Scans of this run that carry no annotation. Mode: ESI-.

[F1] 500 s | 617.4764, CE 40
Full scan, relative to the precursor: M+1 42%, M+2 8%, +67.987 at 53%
68.8948:3 159.8067:3 276.8795:3 297.2434:100 301.0017:6 317.2150:4 319.2303:3 351.1485:3 457.9582:3 617.4761:39

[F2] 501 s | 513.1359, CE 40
96.9586:25 104.9528:35 112.9855:15 142.1556:6 213.7788:66 213.8049:24 240.9326:17 277.2178:41 289.3178:6 300.9908:27 308.9199:6 309.1743:100 377.1680:19 416.3848:6

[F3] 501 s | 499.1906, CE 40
73.8852:14 110.9758:40 112.9846:98 114.9889:26 130.9846:45 158.9775:85 226.9691:51 295.2301:28 300.9813:100 301.0223:29 363.2217:43 407.8889:21 427.9359:16

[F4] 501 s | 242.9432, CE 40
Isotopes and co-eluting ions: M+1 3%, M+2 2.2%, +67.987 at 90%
118.9652:15 146.9602:71 160.9758:4 174.9553:100 216.8237:2

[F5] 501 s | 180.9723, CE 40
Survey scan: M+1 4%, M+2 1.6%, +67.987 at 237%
101.0232:3 112.9845:100

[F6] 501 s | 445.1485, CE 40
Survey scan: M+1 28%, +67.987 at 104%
51.9912:4 96.9589:26 104.9526:23 110.9755:9 112.9854:8 177.0920:8 216.1833:37 240.9324:10 301.0103:6 309.1745:100 309.2851:6 377.1667:13 424.9982:5

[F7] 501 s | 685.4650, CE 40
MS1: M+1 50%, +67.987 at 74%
77.9350:24 297.2458:75 300.9711:100 301.0142:77 352.8211:22 355.9312:21 365.2330:45

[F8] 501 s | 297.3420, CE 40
216.1207:61 251.2380:87 279.2322:100 295.2315:63

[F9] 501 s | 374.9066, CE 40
81.0335:25 102.9555:22 122.0375:14 300.9994:17 331.3414:15 333.3160:100

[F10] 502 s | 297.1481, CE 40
251.2385:82 279.2329:100 295.2286:79

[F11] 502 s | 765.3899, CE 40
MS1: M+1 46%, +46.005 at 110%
62.5501:27 94.1994:10 207.5453:13 300.9913:100 646.1414:18 709.5961:28

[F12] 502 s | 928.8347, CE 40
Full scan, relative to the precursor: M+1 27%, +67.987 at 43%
74.9492:26 98.0284:22 163.1095:19 200.0043:24 240.8458:23 300.9670:61 301.0089:100 364.7222:23 470.9624:23 486.6830:23 551.7678:26 621.5704:29 709.2503:31 709.3716:27

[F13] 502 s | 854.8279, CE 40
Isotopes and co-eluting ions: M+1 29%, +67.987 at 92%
115.0291:12 172.9587:12 300.9924:100 352.3303:13 385.6579:12 709.4065:24 709.5375:23 760.5696:14

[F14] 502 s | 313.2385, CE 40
91.0215:19 146.9613:14 174.9571:14 176.9612:19 185.0085:15 215.9907:54 251.2382:29 252.9933:16 272.9987:15 293.0037:9 295.2290:34 300.9698:11 301.0075:12 313.2382:100

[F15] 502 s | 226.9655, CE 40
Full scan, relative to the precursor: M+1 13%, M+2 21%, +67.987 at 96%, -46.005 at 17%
86.9935:8 92.9951:5 102.9875:15 114.9877:19 130.9827:89 142.9930:9 158.9778:100 162.9997:8 178.9918:10 181.0729:5 187.0007:5 206.9896:7 210.9762:9 215.2075:26

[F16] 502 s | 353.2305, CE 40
96.9589:16 120.9610:15 148.9564:40 163.1128:18 177.0937:12 182.8995:3 216.9442:17 228.9913:4 284.9329:4 285.2098:9 285.2434:100 292.9893:4 300.9898:23 332.9904:4

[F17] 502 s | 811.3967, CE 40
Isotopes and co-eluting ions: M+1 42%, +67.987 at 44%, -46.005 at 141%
56.9243:11 113.0889:14 163.0356:12 166.1123:13 175.0003:12 181.0108:15 199.7928:13 300.9961:100 710.1601:31

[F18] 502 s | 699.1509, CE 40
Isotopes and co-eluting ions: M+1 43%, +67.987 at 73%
72.0592:11 214.0890:71 214.1153:100 300.9989:37 333.3287:11 564.6366:12 607.0413:13

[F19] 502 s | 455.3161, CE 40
112.9846:52 114.9900:16 214.0347:8 214.0692:19 214.1084:28 214.1791:6 227.2042:21 248.9625:7 250.9688:12 290.9903:7 300.9978:11 411.3331:20 446.3639:6 455.3210:100

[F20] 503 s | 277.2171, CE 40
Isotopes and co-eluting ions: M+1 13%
61.8854:2 79.9567:2 121.0285:8 140.9960:2 190.9927:2 192.9913:7 216.9935:4 228.9913:4 237.0006:3 256.9862:5 277.2172:100

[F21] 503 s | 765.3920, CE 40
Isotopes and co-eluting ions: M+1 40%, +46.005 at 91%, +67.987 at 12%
62.4591:16 67.5792:7 184.4456:7 190.6046:8 213.3199:100 213.3461:44 252.4692:7 300.9693:20 301.0113:16

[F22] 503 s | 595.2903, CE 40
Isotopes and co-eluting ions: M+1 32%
78.9578:52 96.9695:13 139.8749:7 152.9949:66 157.2010:6 171.0064:6 223.0023:10 241.0152:16 279.2375:14 300.9774:27 301.2793:7 465.7303:6 527.2965:22 595.2885:100

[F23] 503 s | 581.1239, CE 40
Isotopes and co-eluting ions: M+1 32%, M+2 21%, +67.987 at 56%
96.9598:21 104.9525:42 106.9057:7 110.9750:7 112.9855:22 174.1182:6 195.0968:7 240.9320:18 300.9796:28 308.9207:17 309.1741:100 332.9217:6 377.1621:35 551.1008:7

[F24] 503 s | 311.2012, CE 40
96.9588:4 98.9548:17 98.9630:3 118.9651:8 146.9601:50 149.0962:9 174.9552:100 183.0113:50 242.9432:8 300.9744:2

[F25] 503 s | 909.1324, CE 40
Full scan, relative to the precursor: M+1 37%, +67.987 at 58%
67.9873:6 160.8909:6 214.1741:100 300.9941:29 376.7574:7 415.8951:8 438.2125:6 470.5558:6 555.7306:8

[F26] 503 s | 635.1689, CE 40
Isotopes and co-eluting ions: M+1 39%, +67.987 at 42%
64.0649:41 124.8947:37 127.0520:38 140.1755:42 256.7975:43 276.8068:45 300.9580:54 301.0010:100

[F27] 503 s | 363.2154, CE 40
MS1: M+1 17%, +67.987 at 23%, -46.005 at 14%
102.9885:5 114.9875:17 130.9827:46 158.9778:100 171.1019:12 226.9658:42 277.2173:25 295.2278:91 300.9746:11 301.0168:5 302.9912:7 317.2137:7 322.9976:7 363.2150:75

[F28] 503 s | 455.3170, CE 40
112.9847:48 114.9896:15 117.0904:5 180.9732:8 213.7497:94 227.2036:12 248.9610:7 250.9670:9 290.9879:6 300.9729:13 301.0124:10 368.8536:6 411.3315:16 455.3208:100

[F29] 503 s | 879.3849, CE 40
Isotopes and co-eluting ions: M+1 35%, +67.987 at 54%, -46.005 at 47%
96.1201:13 300.9801:100 642.6257:16 710.2042:33

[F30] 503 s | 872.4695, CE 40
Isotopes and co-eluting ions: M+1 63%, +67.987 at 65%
62.5048:38 66.6270:15 66.8591:15 77.1583:15 77.2631:13 108.3180:15 300.9810:100 626.9985:18 710.1621:31

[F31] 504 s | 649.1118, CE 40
108.0004:24 163.7967:26 188.1637:29 300.9881:100 375.2539:26 465.6669:28 509.3986:30

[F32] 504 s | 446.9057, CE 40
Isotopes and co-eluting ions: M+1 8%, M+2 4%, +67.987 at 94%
118.9648:4 146.9602:42 174.9308:3 174.9553:100 208.9757:4 225.0078:9 242.9433:45 300.9830:6 310.9306:8 311.1692:5

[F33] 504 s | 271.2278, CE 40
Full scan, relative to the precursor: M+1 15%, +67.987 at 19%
85.0651:3 116.0601:2 116.9955:2 118.9669:2 169.1606:2 202.9946:4 204.9917:4 223.0013:2 225.2218:11 230.9898:3 250.9977:6 269.2153:2 271.2281:100

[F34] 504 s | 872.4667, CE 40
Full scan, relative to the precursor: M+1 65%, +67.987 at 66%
202.1640:15 215.0968:100 215.1229:73 300.9989:57 590.5232:15 629.8994:16 738.0952:17

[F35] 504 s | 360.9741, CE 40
89.0232:86 112.9855:17 138.0097:8 157.0112:80 213.9920:100 214.0174:20 252.9907:13 280.7186:8 290.9897:8 293.1831:19 300.9942:45 321.0064:10 340.1652:10 340.9917:22

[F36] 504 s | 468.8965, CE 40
112.9844:89 125.0434:18 152.9961:26 158.8967:19 158.9157:25 165.0210:17 199.8413:20 218.8279:16 219.8309:17 265.1501:21 286.9267:17 300.9926:100 301.3307:20 333.1409:22

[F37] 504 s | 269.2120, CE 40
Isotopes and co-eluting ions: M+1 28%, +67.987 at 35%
59.0126:21 104.9956:3 116.9951:4 132.9791:6 154.9925:3 197.1910:15 202.9935:3 209.0041:3 213.8147:42 220.9855:4 228.9924:12 240.9907:4 248.9970:13 269.2126:100

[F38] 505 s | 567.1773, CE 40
112.9848:62 114.9884:19 130.9837:40 146.9610:15 157.0316:15 158.9781:100 226.9683:60 235.0208:14 294.8911:15 294.9576:38 300.9958:99 363.2201:19 395.2135:14 551.8735:16

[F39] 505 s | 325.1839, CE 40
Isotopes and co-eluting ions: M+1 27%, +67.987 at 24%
181.1090:3 183.0107:15 197.0302:11 224.9984:4 264.9900:7 284.9995:5 300.9898:27 304.9873:8 325.1845:100

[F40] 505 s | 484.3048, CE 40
143.0875:16 189.0209:18 213.8200:16 213.8559:73 213.8973:76 213.9327:30 300.9751:27 301.0141:24 312.2913:100 372.6726:18 440.1815:19 484.3088:27

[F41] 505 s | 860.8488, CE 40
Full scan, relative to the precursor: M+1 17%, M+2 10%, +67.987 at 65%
254.0304:12 300.9907:100 554.2846:12 710.4853:16 710.6041:19

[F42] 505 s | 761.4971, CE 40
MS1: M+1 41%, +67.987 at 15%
78.9587:13 183.8714:13 215.8254:20 215.8505:100 232.7533:12 277.0800:14 279.2373:44 300.9854:35 452.9998:13 475.3821:13

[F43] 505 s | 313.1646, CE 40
91.0215:4 146.9616:3 174.9570:5 176.9614:5 184.0173:6 185.0100:27 213.8332:3 213.8575:28 251.2384:10 252.9901:3 272.9998:3 295.2294:10 300.9885:8 313.1676:100

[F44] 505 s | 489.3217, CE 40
120.9616:17 148.9559:100 216.9461:33 284.9320:45 300.9941:78 408.9967:11 427.3282:14 489.3195:79

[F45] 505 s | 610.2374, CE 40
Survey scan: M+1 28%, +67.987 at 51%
85.8962:26 237.7837:27 300.9878:100 427.1570:26 474.2732:33

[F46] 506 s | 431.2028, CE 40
78.9579:46 110.9755:9 112.9855:18 114.9885:9 130.9839:22 152.9949:100 158.9776:65 226.9666:41 294.9559:7 295.2320:10 300.9849:33 350.9908:6 363.2189:16 410.9880:7

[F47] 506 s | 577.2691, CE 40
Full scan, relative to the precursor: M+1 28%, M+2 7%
71.0128:5 79.9563:4 80.9639:33 94.9797:9 146.9596:22 148.9907:5 164.9859:7 174.9551:42 225.0080:7 236.9486:5 243.1164:5 300.9990:8 304.9124:27 577.2690:100

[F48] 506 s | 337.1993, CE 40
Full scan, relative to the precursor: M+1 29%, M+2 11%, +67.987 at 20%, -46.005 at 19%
57.0337:5 59.0126:25 71.0131:5 96.9595:5 132.9796:7 197.1909:19 256.9858:3 266.9893:3 269.2124:100 276.9919:4 296.9987:4 300.9768:5 316.9874:5 337.2004:51

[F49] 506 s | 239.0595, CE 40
74.9895:6 91.0209:7 93.0007:2 102.9556:38 112.9854:3 149.0101:3 218.9896:2 222.9929:2 223.0279:100 239.0631:3

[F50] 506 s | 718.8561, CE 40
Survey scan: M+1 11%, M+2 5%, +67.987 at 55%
53.0207:18 174.9567:40 220.8337:100 300.9882:28 579.8671:23

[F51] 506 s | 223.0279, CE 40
74.9896:9 93.0000:2 116.9963:1 149.0087:8 150.9895:1 154.9937:1 182.9873:1 202.9926:1 206.9966:4 223.0280:100

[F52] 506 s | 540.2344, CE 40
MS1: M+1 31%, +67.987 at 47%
78.9579:61 79.9509:6 85.9337:6 152.9951:100 192.9903:5 255.2362:8 262.0132:14 301.0007:40 453.2090:9 540.2344:98

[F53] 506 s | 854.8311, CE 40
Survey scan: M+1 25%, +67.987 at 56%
62.9269:47 71.9123:56 221.9743:67 300.9710:87 301.0099:100 703.0981:70

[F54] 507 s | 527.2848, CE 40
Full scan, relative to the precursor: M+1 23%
79.0597:12 87.0091:12 277.2216:40 300.9961:52 527.2836:100

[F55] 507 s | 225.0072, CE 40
74.9895:24 76.9871:8 89.0232:34 93.0008:5 130.9930:4 149.0093:5 150.9896:8 151.0073:12 157.0130:13 176.9973:6 179.0578:7 204.9892:27 208.9757:100 225.0079:86

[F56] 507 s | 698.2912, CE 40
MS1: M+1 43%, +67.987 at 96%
52.1922:17 58.3055:16 60.4410:20 62.4713:38 63.4051:19 108.3187:18 112.6229:21 112.9850:23 134.2715:18 152.4740:18 300.9844:100

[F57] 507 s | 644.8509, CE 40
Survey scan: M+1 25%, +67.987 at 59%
91.1073:25 177.9575:23 209.9438:25 231.0480:27 300.9663:38 301.0079:100

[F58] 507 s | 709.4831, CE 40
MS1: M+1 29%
158.8754:11 158.9602:11 279.2360:41 300.9895:100 334.1786:11 385.1465:14 424.2215:12

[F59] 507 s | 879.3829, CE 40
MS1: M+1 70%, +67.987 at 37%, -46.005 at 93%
300.9571:29 301.0046:100 388.1349:28 411.6540:26 675.4301:34

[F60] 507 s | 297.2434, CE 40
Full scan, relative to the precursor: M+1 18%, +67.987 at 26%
160.9772:1 251.2417:1 256.9865:1 279.2340:1 297.2434:100

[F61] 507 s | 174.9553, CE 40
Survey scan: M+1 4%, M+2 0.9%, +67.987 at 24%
118.9651:31 146.9602:100 160.9759:4 174.9554:15

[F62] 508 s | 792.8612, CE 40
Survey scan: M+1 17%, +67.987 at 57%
267.2958:25 300.9682:87 301.0127:100 315.1963:24 390.8336:33 400.0024:30 416.4962:23 451.8946:29 710.3853:64 725.5944:30

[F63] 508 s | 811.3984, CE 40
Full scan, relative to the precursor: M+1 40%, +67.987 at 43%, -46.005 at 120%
62.4185:11 71.6423:6 74.6751:6 82.5197:7 103.7057:6 120.3958:7 125.5896:7 131.3299:7 137.6279:6 214.2982:100 236.9636:6 301.0013:23 309.6569:6 542.2176:6

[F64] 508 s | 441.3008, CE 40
111.0688:3 118.9659:3 146.9601:18 174.9555:27 183.0126:4 301.0066:7 304.9133:25 311.1695:13 371.3009:4 390.9378:3 397.3170:8 399.2927:3 421.0065:2 441.3016:100

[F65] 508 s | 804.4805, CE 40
78.9588:20 122.1017:21 255.2365:32 277.2203:49 279.2325:95 281.2520:84 300.9758:100 301.0172:40 456.9009:23 510.5883:21 638.7327:22 655.4427:22 710.6131:42 711.4530:22

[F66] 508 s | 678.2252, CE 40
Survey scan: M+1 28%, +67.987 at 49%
78.9582:7 86.9951:7 98.8846:5 213.8860:100 277.2195:9 278.0960:6 300.9730:15 301.0127:9 474.2661:10

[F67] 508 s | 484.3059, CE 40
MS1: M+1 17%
96.9597:10 189.0198:14 280.1707:18 297.1777:9 300.9896:50 312.2905:100 319.3766:9 484.3066:14

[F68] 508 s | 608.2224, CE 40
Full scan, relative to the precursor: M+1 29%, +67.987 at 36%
78.9587:67 142.9727:24 152.9971:99 268.2209:20 289.8826:21 290.7495:21 301.0081:39 333.7932:21 428.4636:26 540.2371:100 603.7851:24 608.2228:26

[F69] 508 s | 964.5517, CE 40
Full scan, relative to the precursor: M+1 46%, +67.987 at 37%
119.1247:19 139.1612:19 204.9848:26 300.9823:100 301.0411:22 323.9012:24 331.0964:27 445.9365:23 535.5425:26 710.5554:22

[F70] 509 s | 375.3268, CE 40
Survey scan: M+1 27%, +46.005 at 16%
81.0334:2 102.9557:3 122.0377:1 215.0457:2 238.9344:1 300.9905:1 331.3363:1 333.3167:6 375.3269:100

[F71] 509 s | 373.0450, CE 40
91.0213:11 146.9606:39 174.9557:57 208.9749:35 214.9325:29 214.9699:14 225.0080:57 228.9912:11 236.9515:26 304.9191:37 312.9996:12 352.9891:15 357.0141:100 358.9976:13

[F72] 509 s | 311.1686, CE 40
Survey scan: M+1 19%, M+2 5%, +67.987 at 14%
118.9651:3 146.9602:18 149.0958:1 170.0032:1 174.9554:36 183.0115:38 215.9233:2 242.9435:3 311.1688:100

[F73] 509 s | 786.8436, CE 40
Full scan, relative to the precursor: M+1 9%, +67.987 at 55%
86.8908:17 108.8429:18 214.0536:18 300.6852:19 300.9760:100 301.0168:37 402.2595:19 710.3654:37 772.0204:19

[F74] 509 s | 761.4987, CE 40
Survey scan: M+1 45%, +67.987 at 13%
271.2294:35 279.2364:100 282.3151:25 284.0424:24 300.9694:97 301.0129:83 526.3701:26 710.4628:47

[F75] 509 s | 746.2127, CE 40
78.9578:25 152.9950:21 171.0065:4 216.1022:26 222.8133:3 255.2327:49 256.2396:11 279.2330:100 280.2357:15 281.2521:10 282.2537:7 300.9786:6 301.0147:4 648.6483:3

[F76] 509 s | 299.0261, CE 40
92.9956:5 94.9244:11 149.0100:8 150.9879:19 208.9772:7 215.1974:15 215.2233:36 218.9889:5 238.9961:13 266.9673:19 278.9902:16 281.2521:5 282.9945:72 299.0301:100

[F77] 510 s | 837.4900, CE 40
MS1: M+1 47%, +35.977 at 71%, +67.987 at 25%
62.5211:31 64.3759:26 78.1104:27 122.7537:34 169.7346:30 217.4809:33 221.6129:48 221.6338:60 300.9754:100 301.0396:42 442.5819:30

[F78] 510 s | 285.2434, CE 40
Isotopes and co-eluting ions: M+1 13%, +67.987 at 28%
74.0239:6 78.9583:5 120.9611:13 148.9565:29 176.9963:3 178.9939:5 216.9463:7 216.9921:10 224.9972:3 239.2404:5 244.9870:8 264.9926:7 268.9476:3 285.2437:100

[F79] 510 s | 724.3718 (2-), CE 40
101.0228:18 112.9841:44 214.0327:100 214.0577:21 248.9611:21 279.2324:66 280.2363:63 300.9838:34 316.9476:24 384.9365:16 397.1349:92 398.1377:75 415.1470:28 678.3845:40

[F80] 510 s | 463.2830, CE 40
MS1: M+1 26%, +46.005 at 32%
98.0036:1 98.9486:1 122.0376:3 146.9387:2 190.9290:1 205.1857:1 242.9462:1 300.9933:5 371.2937:1 419.2968:2 421.2791:3 443.0102:1 463.2831:100

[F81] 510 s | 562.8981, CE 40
78.9583:5 86.9860:4 112.9844:17 154.9741:5 222.9612:4 242.0823:3 277.2175:100 278.2250:8 290.9484:12 300.9844:6 358.9397:3 453.0442:2 502.2948:67 503.3049:8

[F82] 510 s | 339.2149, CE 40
71.0493:6 183.0140:13 183.1779:7 197.1921:9 225.2219:19 230.9891:5 271.2281:100 278.9876:7 290.9910:9 298.9988:5 300.9729:11 301.0128:8 318.9872:4 339.2106:73

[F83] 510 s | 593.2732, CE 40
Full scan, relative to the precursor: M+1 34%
78.9585:25 152.9971:29 241.0151:16 277.2222:28 300.9918:80 382.2657:12 549.1329:11 593.2750:100

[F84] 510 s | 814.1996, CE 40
99.9318:32 300.8021:30 300.9167:29 300.9801:100 301.0347:45 305.6651:29 313.1621:27 710.4803:41

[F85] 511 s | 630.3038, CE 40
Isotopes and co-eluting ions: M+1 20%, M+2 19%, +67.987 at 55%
216.2133:100 250.1717:12 300.9910:38 460.6776:12

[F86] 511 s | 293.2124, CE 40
89.0233:61 96.9589:100 112.9857:6 114.9893:4 157.0108:39 178.9941:5 216.9904:5 252.9931:16 272.9990:19 293.2160:79

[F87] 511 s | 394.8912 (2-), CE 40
62.3858:13 86.8417:11 102.9479:51 113.0028:11 146.9376:63 190.9275:77 216.2243:100 238.0522:10 300.9925:24 315.0150:10 374.9932:20 648.7498:10 666.3498:11 748.1699:10

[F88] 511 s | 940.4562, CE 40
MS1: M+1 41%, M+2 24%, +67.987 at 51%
136.9947:26 206.8372:21 221.7576:20 232.0809:20 255.3000:21 300.9371:17 300.9966:100 308.0633:23 356.6788:22

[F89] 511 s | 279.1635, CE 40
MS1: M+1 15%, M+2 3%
96.9589:71 279.1635:100

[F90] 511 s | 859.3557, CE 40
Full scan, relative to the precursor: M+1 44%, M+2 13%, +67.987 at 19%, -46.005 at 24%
112.9852:62 122.0237:38 122.9258:38 232.0226:41 276.3376:43 300.9703:55 301.0090:100 840.1178:43

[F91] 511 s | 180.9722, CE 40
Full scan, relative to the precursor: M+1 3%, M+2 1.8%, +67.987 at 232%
89.0232:2 101.0232:2 112.9845:100 149.0088:2

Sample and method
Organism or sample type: Triticum aestivum
Mass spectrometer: Thermo Q Exactive HF-X Orbitrap
Method: negative polarity, C18
Strain: Zhengmai 7698
Extract: 80% methanol
Material: grain
Sample: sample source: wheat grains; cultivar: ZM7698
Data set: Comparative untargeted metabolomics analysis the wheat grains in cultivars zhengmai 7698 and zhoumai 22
